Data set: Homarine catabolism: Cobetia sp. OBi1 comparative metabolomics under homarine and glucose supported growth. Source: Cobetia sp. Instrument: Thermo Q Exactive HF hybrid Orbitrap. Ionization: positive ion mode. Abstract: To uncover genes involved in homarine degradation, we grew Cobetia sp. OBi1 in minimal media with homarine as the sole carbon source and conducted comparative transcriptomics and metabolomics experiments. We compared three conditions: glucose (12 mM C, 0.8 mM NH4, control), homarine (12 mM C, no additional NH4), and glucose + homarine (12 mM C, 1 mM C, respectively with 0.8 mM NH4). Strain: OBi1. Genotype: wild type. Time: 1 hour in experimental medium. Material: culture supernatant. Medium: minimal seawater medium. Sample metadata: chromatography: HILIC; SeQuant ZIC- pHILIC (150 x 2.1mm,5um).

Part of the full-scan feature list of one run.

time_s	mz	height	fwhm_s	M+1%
121	84.082	3.2e4	7	-
122	284.207	8.9e4	6	-
122	192.160	7.7e4	7	-
122	85.066	7.0e4	10	-
122	222.092	6.8e4	12	-
122	157.076	6.7e4	11	-
122	226.087	5.4e4	19	-
122	708.512	5.2e4	20	-
122	84.056	4.9e4	24	-
122	279.134	4.5e4	7	-
122	96.056	4.0e4	11	-
122	138.067	3.4e4	8	-
122	246.243	3.2e4	13	-
123	111.045	1.6e5	7	-
123	144.983	1.6e5	26	-
123	170.154	9.2e4	18	-
123	220.155	7.8e4	12	-
123	208.097	6.3e4	25	-
123	255.077	4.5e4	10	-
123	113.060	4.0e4	11	-
124	141.103	1.5e5	6	-
124	183.056	9.9e4	12	-
124	101.073	7.7e4	5	-
124	152.144	6.8e4	7	-
124	117.091	4.9e4	6	-
124	149.083	3.6e4	18	-
124	173.129	3.5e4	6	-
124	201.168	2.9e4	8	-
125	186.149	1.4e5	27	-
125	343.296	1.1e5	20	-
125	152.128	1.0e5	7	-
125	402.234	8.0e4	5	-
125	140.144	6.6e4	22	-
125	353.937	6.5e4	27	-
125	128.071	4.1e4	6	-
125	133.064	3.7e4	8	-
125	680.482	3.5e4	7	-
125	134.072	5.9e4	8	-
125	148.087	5.3e4	32	-
125	227.046	4.8e4	7	-
125	120.081	4.6e4	7	-
125	231.048	4.6e4	9	-
125	256.264	4.5e4	13	-
125	316.176	4.1e4	16	-
125	212.213	4.0e4	9	-
125	140.127	3.8e4	12	-
125	91.042	3.4e4	6	-
125	181.086	3.2e4	7	-
126	160.134	1.5e5	12	-
126	93.041	1.4e5	357	-
126	290.269	1.1e5	22	-
126	344.207	1.1e5	8	-
126	258.170	9.7e4	9	-
126	213.160	9.6e4	5	-
126	297.254	9.2e4	6	-
126	189.074	9.1e4	11	-
126	95.019	6.2e4	9	-
126	249.103	6.0e4	71	-
126	65.027	6.0e4	13	-
126	130.066	4.8e4	13	-
126	164.107	4.7e4	14	-
126	271.097	4.4e4	5	-
126	316.155	4.1e4	4	-
126	143.126	3.4e4	5	-
127	177.113	1.5e5	7	-
127	159.150	1.4e5	8	-
127	276.145	1.4e5	15	-
127	451.427	1.1e5	6	-
127	182.139	1.1e5	5	-
127	114.408	9.6e4	5	-
127	113.777	9.0e4	5	-
127	136.087	5.3e4	9	-
127	279.125	4.9e4	19	-
127	126.103	4.4e4	10	-
127	233.056	4.3e4	14	-
128	143.118	1.4e5	5	-
128	134.060	1.1e5	10	-
128	86.097	8.3e4	10	-
128	303.228	7.1e4	8	-
128	145.076	7.0e4	8	-
128	202.050	6.9e4	16	-
128	181.076	6.2e4	8	-
128	340.260	5.5e4	6	-
128	174.092	5.3e4	16	-
128	178.123	4.8e4	14	-
128	388.212	3.8e4	6	-
129	201.160	7.3e4	4	-
129	187.097	7.1e4	7	-
129	136.102	5.2e4	8	-
129	252.181	5.1e4	4	-
129	152.082	4.3e4	15	-
129	299.149	3.9e4	8	-
130	169.086	1.6e5	8	-
130	183.150	1.4e5	9	-
130	204.124	1.2e5	9	-
130	146.118	1.0e5	7	-
130	245.139	5.6e4	5	-
130	207.124	4.5e4	8	-
131	358.208	1.6e5	5	-
131	94.029	1.3e5	5	-
131	202.087	9.6e4	8	-
131	181.026	8.2e4	4	-
131	196.076	7.1e4	16	-
131	401.125	6.0e4	4	-
132	223.971	9.1e4	5	-
132	169.123	4.6e4	5	-
132	126.055	3.7e4	24	-
132	169.098	3.6e4	17	-
132	229.155	3.4e4	15	-
133	225.066	1.6e5	7	-
133	242.139	1.6e5	4	-
133	275.118	1.6e5	5	-
133	260.186	1.6e5	4	-
133	252.145	1.6e5	4	-
133	241.061	1.5e5	7	-
133	137.071	1.4e5	9	-
133	182.118	1.4e5	30	-
133	184.097	1.4e5	7	-
133	224.129	1.3e5	4	-
133	215.046	1.3e5	9	-
133	178.087	1.3e5	7	-
133	169.102	1.3e5	5	-
133	103.087	1.2e5	6	-
133	139.087	1.2e5	8	-
133	166.050	1.2e5	5	-
133	276.181	1.2e5	5	-
133	212.129	1.2e5	14	-
133	121.102	1.2e5	4	-
133	214.062	1.2e5	6	-
133	242.176	1.2e5	4	-
133	123.081	1.1e5	41	-
133	191.046	1.1e5	4	-
133	109.065	1.1e5	6	-
133	164.071	1.1e5	5	-
133	204.066	1.1e5	8	-
133	210.113	1.0e5	5	-
133	178.050	9.7e4	5	-
133	255.077	9.6e4	5	-
133	187.087	9.4e4	5	-
133	225.969	9.4e4	5	-
133	262.166	9.2e4	8	-
133	127.076	9.2e4	7	-
133	266.082	8.8e4	5	-
133	181.097	8.0e4	4	-
133	199.097	7.7e4	9	-
133	166.123	7.7e4	13	-
133	147.092	7.6e4	7	-
133	162.055	7.3e4	7	-
133	215.082	7.3e4	8	-
133	203.046	6.9e4	8	-
133	231.077	6.7e4	10	-
133	260.150	6.7e4	12	-
133	230.082	6.7e4	6	-
133	240.124	6.6e4	4	-
133	169.076	6.4e4	6	-
133	210.161	6.3e4	4	-
133	133.076	6.2e4	8	-
133	120.056	6.1e4	7	-
133	105.070	6.1e4	42	-
133	167.046	6.0e4	5	-
133	213.113	6.0e4	5	-
133	226.108	5.6e4	8	-
133	93.071	5.4e4	11	-
133	258.134	5.4e4	5	-
133	231.123	5.3e4	6	-
133	129.103	5.0e4	21	-
133	244.264	4.9e4	34	-
133	148.040	4.3e4	6	-
133	224.082	4.2e4	6	-
134	182.082	1.6e5	4	-
134	171.102	1.6e5	5	-
134	242.045	1.6e5	11	-
134	106.066	1.5e5	5	-
134	175.051	1.4e5	5	-
134	135.081	1.4e5	5	-
134	244.155	1.4e5	5	-
134	155.071	1.4e5	4	-
134	228.160	1.3e5	5	-
134	228.124	1.3e5	5	-
134	127.087	1.3e5	6	-
134	166.098	1.2e5	5	-
134	230.140	1.2e5	6	-
134	154.050	1.2e5	6	-
134	246.171	1.2e5	5	-
134	122.061	1.1e5	8	-
134	180.066	1.1e5	5	-
134	247.167	1.1e5	5	-
134	237.066	1.0e5	8	-
134	172.040	1.0e5	5	-
134	231.134	9.9e4	4	-
134	227.082	9.6e4	4	-
134	163.039	9.2e4	5	-
134	176.071	8.9e4	5	-
134	215.140	8.8e4	5	-
134	245.150	8.6e4	5	-
134	230.045	8.4e4	3	-
134	183.113	8.3e4	9	-
134	221.071	8.3e4	16	-
134	95.050	8.1e4	5	-
134	115.076	8.0e4	6	-
134	205.061	7.8e4	9	-
134	227.139	7.4e4	5	-
134	177.066	7.4e4	6	-
134	107.061	6.9e4	9	-
134	193.103	6.8e4	3	-
134	313.178	6.6e4	6	-
134	240.066	6.6e4	6	-
134	213.124	6.5e4	5	-
134	211.108	6.2e4	7	-
134	81.071	5.9e4	5	-
134	209.129	5.3e4	5	-
134	234.170	5.1e4	5	-
134	83.050	5.1e4	6	-
134	206.139	1.3e5	5	-
134	160.097	1.2e5	6	-
134	82.066	8.0e4	9	-
134	654.268	7.4e4	5	-
134	196.061	7.1e4	5	-
134	158.082	4.6e4	10	-
134	140.071	4.2e4	18	-
135	230.248	1.3e5	177	-
135	450.195	1.1e5	27	-
135	173.129	1.1e5	4	-
135	156.045	7.3e4	6	-
135	163.098	5.8e4	19	-
136	126.067	9.3e4	40	-
136	127.073	7.5e4	16	-
136	191.111	5.5e4	5	-
136	147.081	3.2e4	16	-
137	149.083	5.1e4	8	-
137	126.078	4.2e4	36	-
137	257.153	4.0e4	18	-
137	149.060	2.6e4	8	-
138	315.301	8.2e4	29	-
138	203.140	5.9e4	11	-
138	279.060	4.2e4	92	-
138	428.207	3.5e4	15	-
138	181.109	3.3e4	22	-
138	310.045	3.2e4	9	-
138	100.088	2.9e4	20	-
139	225.208	1.5e5	45	-
139	240.104	8.6e4	13	-
139	139.018	5.9e4	16	-
139	73.085	3.5e4	12	-
139	279.160	3.0e4	11	-
139	231.252	2.4e4	11	-
140	354.052	8.9e4	153	-
140	60.058	8.7e4	118	-
140	199.181	5.0e4	53	-
140	102.067	3.3e4	140	-
140	97.085	2.6e4	5	-
142	327.207	8.3e4	22	-
142	500.190	4.8e4	16	-
142	515.161	3.5e4	18	-
142	339.089	3.1e4	26	-
142	521.170	3.0e4	20	-
142	226.211	2.2e4	7	-
143	209.103	4.1e4	17	-
144	360.181	1.4e5	118	-
144	145.986	6.2e4	20	-
144	343.174	5.3e4	25	-
144	135.077	3.2e4	12	-
145	116.127	3.1e4	5	-
145	400.993	3.3e4	27	-
145	429.017	3.2e4	20	-
145	202.217	2.5e4	10	-
145	71.050	2.5e4	11	-
146	136.040	5.4e4	21	-
146	172.153	2.9e4	27	-
146	538.120	2.6e4	12	-
147	172.116	7.1e4	71	-
147	472.177	5.7e4	27	-
147	114.067	2.4e4	11	-
147	134.060	2.2e4	12	-
148	398.995	7.4e4	26	-
148	413.988	6.8e4	19	-
148	162.009	5.0e4	22	-
148	203.082	2.9e4	29	-
149	181.015	3.8e4	39	-
149	103.956	3.2e4	17	-
149	186.197	3.2e4	71	-
149	371.328	2.5e4	8	-
149	407.051	2.3e4	6	-
150	149.014	7.1e4	18	-
150	151.012	3.5e4	19	-
150	237.912	2.8e4	12	-
150	384.403	2.7e4	17	-
150	138.103	2.4e4	7	-
150	536.167	2.3e4	14	-
151	235.914	1.2e5	13	-
151	84.045	3.7e4	27	-
151	370.963	3.5e4	20	-
151	273.254	3.2e4	13	-
151	79.022	2.6e4	7	-
151	117.103	2.5e4	7	-
151	258.280	2.4e4	9	-
151	174.186	2.2e4	14	-
152	411.990	1.3e5	21	-
152	233.915	1.2e5	16	-
152	397.974	4.7e4	30	-
152	399.110	4.3e4	38	-
152	357.968	3.8e4	39	-
152	164.137	3.4e4	107	-
152	384.979	3.3e4	27	-
152	313.177	2.5e4	6	-
153	355.935	1.4e5	27	-
153	188.054	4.1e4	35	-
153	72.045	3.9e4	31	-
153	191.054	3.1e4	29	-
153	189.114	3.0e4	19	-
153	371.093	2.9e4	19	-
153	179.118	2.3e4	10	-
153	73.085	2.3e4	17	-
153	117.066	2.3e4	8	-
153	141.066	2.1e4	9	-
154	312.041	3.2e4	14	-
154	329.150	2.9e4	27	-
155	212.129	2.2e4	10	-
155	191.046	2.2e4	8	-
156	112.062	1.1e5	15	-
156	368.099	9.1e4	121	-
156	105.045	8.8e4	27	-
156	96.056	5.2e4	35	-
156	153.103	2.8e4	5	-
156	215.045	2.8e4	7	-
156	174.075	6.6e4	43	-
156	312.230	2.8e4	13	-
156	282.031	2.3e4	19	-
156	97.992	2.2e4	16	-
157	184.134	2.8e4	8	-
157	663.455	2.3e4	5	-
158	135.056	8.6e4	27	-
158	170.072	8.2e4	28	-
159	279.020	3.0e4	5	-
159	172.040	2.3e4	10	-
159	297.042	2.3e4	6	-
160	275.278	3.8e4	17	-
160	180.982	2.7e4	17	-
160	230.093	2.4e4	17	-
160	133.134	2.3e4	12	-
160	71.050	2.0e4	10	-
161	84.082	3.6e4	58	-
161	323.057	2.5e4	7	-
161	273.127	2.0e4	11	-
162	69.046	9.3e4	5	-
162	245.096	3.1e4	20	-
163	365.317	2.3e4	17	-
163	352.260	2.2e4	5	-
164	342.108	4.2e4	113	-
164	183.102	2.7e4	5	-
164	236.074	2.5e4	7	-
164	186.186	2.3e4	12	-
164	721.508	2.1e4	9	-
165	279.160	2.8e4	16	-
166	198.113	2.8e4	10	-
166	107.086	2.6e4	27	-
167	194.154	2.0e4	11	-
167	346.026	3.1e4	12	-
167	663.454	2.9e4	12	-
167	183.113	2.9e4	16	-
167	227.841	2.8e4	24	-
167	149.071	2.8e4	20	-
167	195.088	2.4e4	21	-
167	149.060	2.4e4	29	-
167	164.107	2.1e4	8	-
167	397.037	2.1e4	9	-
167	202.108	1.9e4	7	-
168	156.045	4.4e4	21	-
168	302.306	2.9e4	38	-
168	449.338	2.7e4	5	-
168	156.991	2.6e4	8	-
168	255.076	2.3e4	5	-
169	198.067	1.1e5	43	-
169	240.104	6.3e4	18	-
169	212.075	6.0e4	61	-
169	172.153	3.9e4	28	-
169	91.042	3.5e4	41	-
169	95.019	3.4e4	67	-
169	116.127	3.0e4	31	-
169	156.049	2.9e4	17	-
169	312.041	2.6e4	18	-
169	98.044	2.4e4	14	-
169	134.097	2.4e4	9	-
169	334.311	2.2e4	5	-
170	374.020	3.4e4	14	-
170	343.155	2.8e4	10	-
170	125.097	2.4e4	5	-
170	240.066	2.4e4	6	-
170	330.264	2.1e4	7	-
170	344.299	2.1e4	24	-
171	511.069	4.3e4	56	-
171	148.112	3.7e4	50	-
171	275.118	3.6e4	18	-
171	397.167	3.3e4	46	-
171	193.134	3.0e4	27	-
171	464.375	3.0e4	10	-
171	313.177	3.0e4	54	-
171	168.097	2.6e4	8	-
171	214.984	2.5e4	16	-
171	141.091	2.4e4	7	-
